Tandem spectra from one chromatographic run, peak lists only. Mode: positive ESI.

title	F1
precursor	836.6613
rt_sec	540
#ProductMz;rel_int
86.992;93
126.113;86
127.059;100
129.102;85
141.910;86
150.099;99
151.077;87
159.042;88
167.097;88
180.101;400
236.150;111
251.198;124
255.144;134
275.064;88
279.164;85
282.084;92
289.153;85
308.082;86
316.064;86
331.234;92
337.283;91
341.250;85
382.173;91
418.674;88
452.702;85
470.272;104
543.272;101
546.331;91
549.347;96
551.193;91
582.855;197
583.863;105
589.434;93
621.148;99
710.771;91
836.659;1000

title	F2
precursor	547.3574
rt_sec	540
#ProductMz;rel_int
93.072;153
106.938;109
121.101;119
123.077;93
140.070;132
146.103;93
147.085;87
163.147;88
168.106;128
187.115;127
187.147;92
197.194;92
201.164;100
211.139;103
221.146;131
236.036;116
239.134;88
289.176;130
291.188;106
297.224;144
322.011;122
323.182;108
336.188;88
337.243;104
358.138;164
361.115;89
388.334;103
393.240;95
409.220;126
428.262;89
437.272;95
504.303;143
512.238;180
530.260;115
545.345;209
547.361;1000

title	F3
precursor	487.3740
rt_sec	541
#ProductMz;rel_int
105.072;104
107.084;166
110.060;208
125.995;77
133.098;78
145.069;104
147.116;93
149.092;85
150.138;96
159.117;79
161.131;120
163.111;83
175.113;79
181.107;84
185.132;111
203.144;106
207.120;81
212.150;85
216.179;142
243.173;84
245.110;77
301.218;150
321.250;165
322.266;91
339.270;139
340.277;130
345.173;97
357.272;90
375.658;77
390.300;93
419.178;95
448.317;110
449.325;110
452.315;111
485.330;86
487.374;1000

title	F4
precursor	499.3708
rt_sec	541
#ProductMz;rel_int
101.059;116
123.082;135
143.085;136
147.049;101
147.116;206
160.086;99
161.131;141
175.147;234
177.167;146
180.100;99
202.170;143
203.104;138
205.157;217
213.134;101
217.124;107
219.136;132
223.168;167
241.157;163
243.113;121
247.167;103
259.126;107
263.205;108
279.155;110
333.241;242
343.296;115
345.275;115
348.294;117
409.311;111
414.313;135
415.317;186
416.322;104
445.334;111
455.301;107
483.310;108
497.326;348
499.372;1000

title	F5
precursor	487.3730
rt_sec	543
#ProductMz;rel_int
98.065;100
110.058;132
119.086;236
133.096;150
135.116;165
146.105;136
161.133;201
169.106;149
180.107;103
189.126;153
191.114;112
192.106;109
197.133;135
199.149;149
201.123;122
221.136;102
221.183;103
229.158;169
240.184;113
282.197;103
298.181;109
309.240;100
321.256;202
324.777;110
338.170;103
339.268;239
350.259;142
351.174;113
365.148;105
390.302;271
448.318;106
449.329;145
472.338;105
484.317;103
485.323;113
487.373;1000

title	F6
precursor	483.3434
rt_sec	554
#ProductMz;rel_int
111.079;86
143.082;90
145.100;174
147.116;120
159.115;73
165.088;134
166.089;114
168.101;153
177.131;56
180.100;66
181.106;62
189.164;79
192.101;72
193.048;56
199.146;101
201.164;53
203.178;64
211.145;107
213.161;60
227.179;67
228.182;65
230.122;64
231.129;55
239.179;68
245.155;64
287.195;56
290.153;60
303.228;66
307.242;61
310.280;64
325.248;109
326.252;80
331.167;62
335.236;58
464.311;71
483.341;1000

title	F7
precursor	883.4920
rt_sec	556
#ProductMz;rel_int
180.102;395
181.105;47
273.121;39
287.139;76
288.142;24
291.176;22
294.189;21
299.138;1000
300.142;224
301.147;40
303.166;20
305.185;214
306.186;27
405.289;20
452.217;31
464.215;57
465.231;21
466.232;30
579.317;21
589.298;37
590.300;23
591.317;561
592.318;192
593.324;50
756.393;49

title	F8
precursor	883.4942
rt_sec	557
#ProductMz;rel_int
166.090;20
180.102;377
181.105;29
194.116;21
273.122;38
287.141;72
288.138;32
299.138;1000
300.141;211
301.151;62
303.169;20
305.185;205
306.190;47
319.195;29
464.217;56
465.220;34
528.326;20
565.294;34
579.314;20
589.295;34
590.304;53
591.316;818
591.401;47
592.322;200
593.327;58
594.322;21
757.404;24

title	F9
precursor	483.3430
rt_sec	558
#ProductMz;rel_int
107.083;101
123.115;82
135.118;108
136.040;71
147.116;101
148.118;61
150.092;70
151.072;81
165.089;112
166.092;82
167.010;60
168.102;70
175.143;78
185.132;147
187.152;156
189.124;89
189.163;66
194.939;66
195.147;67
199.147;75
227.184;95
239.131;69
255.211;75
275.188;94
323.285;66
325.254;126
326.253;94
329.243;66
332.318;65
345.306;65
371.257;73
425.305;74
466.324;78
481.296;74
481.336;98
483.343;1000

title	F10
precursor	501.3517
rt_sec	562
#ProductMz;rel_int
105.070;106
121.067;58
125.062;60
133.103;79
145.099;57
147.116;71
164.154;66
168.098;86
180.110;77
185.130;64
187.149;60
202.014;77
211.145;79
213.175;68
225.109;58
262.153;73
263.157;83
264.262;109
272.164;86
279.154;80
282.274;87
288.102;62
308.182;69
317.210;77
337.270;104
367.295;147
415.315;64
439.324;88
449.301;60
469.359;63
470.373;86
487.317;73
499.308;66
499.317;125
499.377;590
501.352;1000

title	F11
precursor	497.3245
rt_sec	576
#ProductMz;rel_int
121.099;107
133.100;62
137.062;41
143.084;41
147.115;80
151.075;51
153.048;42
159.080;49
167.105;59
180.098;56
183.117;41
187.115;79
191.101;58
191.183;69
199.068;44
204.186;70
213.160;73
219.180;41
221.147;47
221.166;51
235.167;95
243.181;63
261.185;48
277.187;41
320.130;42
345.260;45
355.213;46
387.234;42
391.244;56
391.317;70
395.306;43
414.277;47
464.363;45
479.351;73
495.332;63
497.324;1000

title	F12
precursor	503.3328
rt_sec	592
#ProductMz;rel_int
121.099;323
123.083;139
133.101;130
161.131;206
170.094;135
175.142;161
191.103;153
205.159;204
223.162;134
225.180;150
229.159;137
237.143;153
253.144;144
255.172;137
261.140;130
263.160;168
317.203;213
317.238;137
333.159;172
385.955;130
396.278;135
397.243;213
415.253;697
416.255;446
433.259;818
434.273;166
451.271;796
452.276;338
483.382;155
485.317;332
486.323;146
500.372;150
501.322;643
501.349;581
501.391;354
503.332;1000

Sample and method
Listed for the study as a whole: Homo sapiens, Rattus norvegicus
MS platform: maXis
Preparation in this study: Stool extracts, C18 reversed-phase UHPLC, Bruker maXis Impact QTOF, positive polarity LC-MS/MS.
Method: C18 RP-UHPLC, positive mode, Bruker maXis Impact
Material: stool
Project: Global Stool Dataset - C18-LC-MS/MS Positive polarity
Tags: Stool
